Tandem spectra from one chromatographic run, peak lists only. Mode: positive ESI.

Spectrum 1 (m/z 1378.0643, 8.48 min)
184.073 15
749.506 8
750.516 5
782.565 20
783.575 8
786.601 19
787.601 6
808.443 8
808.584 100
809.585 49
810.594 13

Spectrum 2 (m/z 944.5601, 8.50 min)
146.983 60
184.070 23
603.529 17
604.526 8
625.444 7
625.511 35
626.513 15
749.514 50
750.503 26
808.585 100
809.377 7
809.582 52
810.578 15
811.592 7

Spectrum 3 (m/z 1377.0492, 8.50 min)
184.072 8
749.507 9
750.515 5
780.552 5
782.569 10
783.572 5
786.604 9
808.583 100
809.586 49
810.589 13

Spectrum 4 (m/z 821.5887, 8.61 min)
146.982 15
184.073 100
625.516 7
639.491 7
651.526 6
749.510 17
750.517 6
765.504 9
775.502 6
775.545 7
808.500 10
808.580 22
809.551 10
809.594 13

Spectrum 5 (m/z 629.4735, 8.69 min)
209.118 36
235.127 10
249.150 24
267.117 7
317.207 14
331.221 8
335.222 11
349.236 88
350.240 9
626.440 12
626.472 16
626.521 12
627.464 23
629.471 100

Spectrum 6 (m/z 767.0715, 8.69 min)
146.983 36
164.013 17
184.072 100
211.093 17
542.498 43
543.490 23
625.517 41
627.538 28
666.489 89
667.483 33
725.545 90
726.556 48
749.505 43
750.515 29

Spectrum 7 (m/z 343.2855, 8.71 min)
125.000 5
138.133 5
184.074 100
246.228 5
264.270 49
265.275 18

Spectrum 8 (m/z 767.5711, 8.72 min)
146.982 33
164.009 30
184.075 66
542.490 46
543.494 17
625.510 24
626.521 14
666.490 100
667.489 37
725.548 98
726.560 61
727.571 16
749.509 38
750.515 17

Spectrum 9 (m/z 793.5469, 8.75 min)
146.982 24
184.073 100
185.079 14
186.074 9
542.491 28
543.494 14
613.478 6
613.509 6
625.516 7
666.483 34
667.487 11
725.459 6
725.561 20
726.567 17

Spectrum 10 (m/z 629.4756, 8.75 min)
209.110 24
247.082 7
249.148 12
317.191 8
318.184 8
319.227 8
331.234 9
349.234 68
350.236 20
351.236 7
626.505 16
627.424 10
627.470 25
629.477 100

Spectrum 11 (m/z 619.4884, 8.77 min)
180.135 7
195.081 8
235.136 14
317.193 6
335.219 56
336.228 9
393.974 9
413.977 6
477.985 14
540.004 35
558.001 8
558.023 10
617.468 40
619.492 100

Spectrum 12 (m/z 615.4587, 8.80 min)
178.125 2
195.098 4
196.099 2
236.237 2
264.272 4
317.202 6
318.218 2
333.186 3
333.212 4
335.213 14
612.429 2
613.348 3
613.441 4
615.460 100

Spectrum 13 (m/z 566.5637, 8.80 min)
184.078 1
226.944 3
264.272 4
266.250 1
282.281 3
283.259 2
284.273 1
294.837 1
311.287 1
312.324 2
369.331 1
563.421 2
564.551 10
566.564 100

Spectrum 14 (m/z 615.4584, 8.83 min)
140.069 7
180.132 20
195.098 13
235.127 7
236.236 17
264.210 8
264.260 16
317.205 96
318.207 18
333.203 7
335.217 76
613.452 16
613.494 8
615.452 100

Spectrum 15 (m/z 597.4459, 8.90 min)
158.932 11
195.085 9
211.097 14
265.267 14
283.266 19
311.290 17
312.325 23
317.205 100
318.204 23
319.226 12
320.231 9
560.537 9
594.587 13
597.442 85

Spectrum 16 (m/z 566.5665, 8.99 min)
158.971 6
225.208 3
226.911 3
226.950 6
236.237 3
258.259 3
264.272 8
282.272 4
284.295 7
311.297 3
312.333 4
564.455 4
564.555 15
566.563 100

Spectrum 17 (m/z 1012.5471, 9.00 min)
146.981 13
226.961 5
625.517 12
626.517 12
725.556 6
749.512 27
750.520 12
751.503 8
808.423 5
808.590 100
809.591 48
810.539 5
810.589 14
876.565 5

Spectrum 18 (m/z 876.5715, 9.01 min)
146.981 54
164.990 6
603.532 19
604.544 10
625.403 5
625.518 47
626.524 20
749.513 52
750.501 18
751.514 8
808.584 100
809.591 59
810.589 17

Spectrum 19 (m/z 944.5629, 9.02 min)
146.983 36
413.248 8
558.491 23
603.538 15
625.452 11
625.513 41
626.526 18
627.523 7
749.507 45
750.518 18
751.506 7
808.587 100
809.591 35
810.573 17

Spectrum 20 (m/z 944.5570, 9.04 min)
146.982 52
226.950 8
558.478 10
603.527 7
604.534 6
625.516 36
626.527 20
749.505 33
750.518 22
808.379 5
808.583 100
809.583 61
810.585 15
941.631 5

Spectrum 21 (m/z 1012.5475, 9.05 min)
146.980 21
226.946 7
625.516 25
626.527 8
725.565 7
749.440 7
749.501 16
750.514 12
808.478 16
808.585 100
809.587 49
810.556 9
810.595 13
876.564 6

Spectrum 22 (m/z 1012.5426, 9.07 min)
146.984 19
226.950 6
603.521 6
625.520 18
626.524 20
631.494 7
725.543 8
749.502 32
808.390 7
808.583 100
809.586 56
810.576 17
876.580 6
877.589 5

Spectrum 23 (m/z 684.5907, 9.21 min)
122.093 2
164.912 2
226.950 4
325.220 3
403.281 5
409.345 2
546.448 4
546.485 5
547.419 3
571.710 3
667.588 3
682.528 3
682.577 9
684.593 100

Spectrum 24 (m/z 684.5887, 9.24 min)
116.051 2
168.036 2
186.130 2
227.957 2
257.189 2
265.241 2
546.480 4
547.492 5
647.511 2
668.547 2
681.516 2
682.482 2
682.570 8
684.592 100

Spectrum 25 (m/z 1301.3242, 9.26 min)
299.055 20
355.068 11
356.092 7
371.098 9
373.080 9
429.092 13
430.078 7
666.479 10
725.547 18
808.580 20
809.576 12
1299.174 21
1299.341 66
1301.334 100

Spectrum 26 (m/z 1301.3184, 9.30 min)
355.057 10
357.069 7
371.104 7
372.120 8
373.098 9
429.081 8
430.083 12
447.105 7
725.544 11
808.574 21
809.546 7
1298.971 6
1299.319 75
1301.328 100

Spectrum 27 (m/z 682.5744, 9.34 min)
204.172 1
311.292 1
325.192 1
356.136 1
413.306 2
413.336 3
414.325 1
546.492 1
546.548 1
560.501 2
666.455 1
679.453 2
680.491 1
682.571 100

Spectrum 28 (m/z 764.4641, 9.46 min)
158.963 100
159.961 4
184.072 62
185.072 6
223.129 4
226.909 4
226.950 56
311.017 4
335.232 4
560.246 4
560.496 37
561.506 22
586.865 5
761.594 8

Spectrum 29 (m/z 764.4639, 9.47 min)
158.963 100
159.968 6
184.074 33
185.077 7
226.951 38
560.502 32
561.506 15
760.560 5
761.586 8

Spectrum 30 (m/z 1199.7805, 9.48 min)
226.946 4
362.950 3
436.207 2
460.875 2
725.533 3
725.577 3
730.237 2
733.450 3
808.573 9
809.596 4
843.437 2
1197.740 6
1199.786 100

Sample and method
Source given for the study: animalia
Acquired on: maXis
Preparation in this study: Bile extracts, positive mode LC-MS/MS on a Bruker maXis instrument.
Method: positive mode LC-MS/MS, maXis
Material: bile
Study: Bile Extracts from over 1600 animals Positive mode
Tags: Bile Acids, Animals, Bile Salts
MassIVE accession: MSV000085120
